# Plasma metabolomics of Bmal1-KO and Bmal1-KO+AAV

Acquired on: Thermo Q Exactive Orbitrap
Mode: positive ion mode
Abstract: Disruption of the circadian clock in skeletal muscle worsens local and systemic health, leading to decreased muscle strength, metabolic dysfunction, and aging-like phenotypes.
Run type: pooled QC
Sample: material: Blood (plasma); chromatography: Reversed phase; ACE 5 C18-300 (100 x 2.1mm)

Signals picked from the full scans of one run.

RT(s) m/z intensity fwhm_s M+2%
44 88.024 5.7e5 1 -
44 184.969 4.7e5 2 -
44 114.061 8.4e6 1 -
44 198.087 2.0e6 1 -
44 110.071 1.3e6 2 -
44 152.081 1.2e6 1 -
44 132.030 8.9e5 2 -
44 114.562 7.5e5 1 -
44 88.040 6.2e5 2 -
44 106.992 4.2e5 3 -
45 134.044 6.1e6 2 -
45 126.022 4.9e6 2 15
45 116.034 7.3e5 2 -
45 148.003 5.5e5 2 -
45 312.979 5.4e5 2 -
45 170.092 2.5e7 3 -
45 227.113 5.4e6 2 1
45 90.055 3.6e6 3 -
45 124.087 8.4e5 2 -
45 156.026 4.0e5 2 -
46 106.086 5.1e5 2 -
46 191.012 6.2e5 3 -
46 262.997 6.5e6 3 2
46 235.002 2.7e6 3 2
46 281.007 1.3e6 3 2
46 216.992 5.1e5 3 -
47 120.065 3.8e6 3 -
47 132.065 1.0e7 2 1
48 241.129 3.7e6 2 1
48 102.055 5.4e5 4 -
48 130.050 1.9e6 2 -
48 148.060 1.1e7 2 1
48 121.068 9.8e6 2 1
48 212.102 3.7e6 2 1
48 121.570 1.1e6 3 -
49 176.102 1.2e7 2 1
49 159.076 4.7e6 2 1
49 176.971 4.4e5 74 -
50 158.961 2.4e6 72 -
50 130.966 8.5e5 60 -
50 128.951 5.0e5 73 -
51 87.044 1.6e6 3 -
51 86.060 8.6e5 3 -
51 104.071 1.2e7 3 -
52 148.977 8.3e5 73 -
54 70.066 4.0e5 3 -
55 116.071 2.8e7 3 -
55 79.018 1.2e6 73 -
55 104.107 4.3e5 3 -
57 110.009 4.2e5 74 -
57 252.174 7.1e5 2 -
57 269.183 6.3e5 2 -
57 135.095 8.2e7 2 -
57 136.092 8.8e5 2 -
57 132.077 4.6e5 3 -
58 162.076 1.0e7 2 1
58 141.958 2.6e6 73 -
58 144.065 1.3e6 2 -
58 157.077 1.2e6 2 -
59 104.071 8.6e6 2 -
59 86.060 6.7e5 2 -
59 114.066 2.7e7 3 -
59 117.085 1.9e6 3 -
59 249.106 1.9e6 2 -
59 227.124 1.5e6 2 -
59 125.986 6.6e5 75 -
59 136.048 3.2e6 3 -
62 139.042 5.7e6 2 5
62 161.024 3.5e6 3 4
62 145.050 7.6e5 3 3
66 269.061 8.4e6 3 9
66 136.042 3.8e6 3 4
66 112.032 2.5e6 3 -
66 140.068 1.3e6 43 -
66 134.027 8.1e5 3 -
66 89.030 2.0e6 3 -
66 135.035 6.0e5 3 -
72 118.086 2.1e7 3 -
72 72.081 1.6e6 2 -
75 159.969 1.5e6 72 -
76 156.042 9.5e5 40 -
80 182.985 6.5e5 73 -
82 204.097 4.5e5 3 -
85 128.019 1.1e6 73 -
85 90.526 1.2e6 72 -
90 99.531 6.7e5 73 -
91 150.058 1.9e7 3 5
91 133.032 3.4e6 3 4
91 104.053 1.3e6 3 5
105 88.024 1.1e6 72 -
105 105.037 1.8e6 3 6
117 167.037 4.0e5 3 -
118 189.019 5.8e5 3 -
121 145.512 1.4e6 9 -
121 154.518 1.1e6 8 -
121 287.979 4.9e5 8 -
122 204.019 6.9e5 6 -
123 212.509 8.5e5 5 -
123 215.015 1.1e8 4 2
123 175.023 3.8e7 4 1
123 139.002 2.8e7 4 -
123 210.060 2.7e7 4 2
123 193.034 1.3e7 4 2
123 111.008 9.2e6 4 -
123 308.020 6.7e6 4 -
123 238.091 6.4e6 4 2
123 230.989 3.4e6 5 -
123 437.971 2.6e6 4 -
123 409.018 1.6e6 5 -
123 423.007 5.0e5 5 -
123 129.018 1.1e8 4 -
123 147.028 4.2e7 4 1
123 157.013 2.4e7 4 1
123 407.042 7.6e6 4 4
123 438.978 1.6e6 5 18
124 212.007 5.3e6 5 3
124 131.022 1.1e6 4 -
124 87.008 8.4e5 4 -
124 309.023 4.6e5 4 -
124 371.100 4.7e6 313 -
124 393.981 4.8e5 4 -
124 253.065 4.1e5 4 -
125 189.004 4.2e5 6 -
126 291.950 4.1e5 10 -
128 99.531 5.5e5 18 -
135 116.053 1.3e6 4 -
135 182.985 5.2e5 18 -
135 90.526 9.9e5 18 -
137 128.019 1.1e6 18 -
138 88.023 9.9e5 17 -
138 159.969 1.3e6 17 -
139 148.977 5.7e5 17 -
141 158.961 1.5e6 17 -
141 125.986 6.1e5 18 -
141 130.966 5.1e5 18 -
142 79.018 1.1e6 19 -
142 132.102 2.1e7 3 -
142 86.097 2.9e6 3 -
146 134.032 1.6e6 4 -
146 297.998 3.5e6 5 -
146 143.018 1.5e6 5 -
146 289.003 6.7e5 5 -
146 145.029 1.0e8 5 5
146 87.027 2.2e7 4 5
146 106.036 4.2e6 4 -
146 123.047 2.5e6 4 -
146 299.005 2.5e6 5 -
146 77.006 1.2e6 4 -
146 85.011 1.2e6 4 -
146 161.024 1.1e6 3 -
146 140.074 8.5e5 5 -
146 150.007 6.9e5 6 -
146 139.042 6.7e5 3 -
146 227.076 6.5e5 3 -
146 301.005 4.8e5 5 -
146 152.004 4.7e5 4 -
146 144.017 4.2e5 5 -
146 105.037 5.1e8 4 5
146 329.039 9.2e5 5 -
146 135.030 3.9e5 4 -
146 142.021 1.5e7 5 -
146 203.040 5.4e5 5 -
147 161.002 4.1e5 4 -
147 269.044 1.8e6 5 -
147 142.522 1.5e6 5 -
147 140.068 2.5e6 17 -
147 191.022 1.8e6 7 -
147 179.004 4.3e5 6 -
148 151.007 9.1e5 5 -
148 160.994 6.5e5 6 -
148 119.016 7.2e5 6 -
148 91.055 4.3e5 257 -
148 84.081 1.0e6 243 -
149 373.097 9.9e5 314 -
149 206.999 6.9e5 10 -
149 193.010 5.7e5 5 -
149 216.985 5.4e5 6 -
149 99.011 4.1e5 6 -
149 194.977 4.0e5 8 -
149 110.519 1.5e6 6 -
149 222.971 7.7e5 6 19
159 87.044 6.4e5 253 -
159 142.164 5.7e7 4 -
159 141.158 6.6e6 4 -
159 96.159 5.2e6 4 -
159 95.153 6.9e5 4 -
159 140.152 5.2e5 4 -
159 110.009 4.3e5 202 -
161 138.122 4.6e7 4 -
161 132.102 2.0e7 4 -
161 91.113 6.4e6 4 -
161 86.097 2.3e6 4 -
161 137.119 2.1e6 4 -
163 141.958 1.9e6 206 -
193 159.969 1.3e6 206 -
195 128.019 1.1e6 205 -
195 105.037 2.4e6 7 -
202 105.037 1.9e6 2 -
205 105.037 2.0e6 36 -
215 171.074 3.3e6 5 -
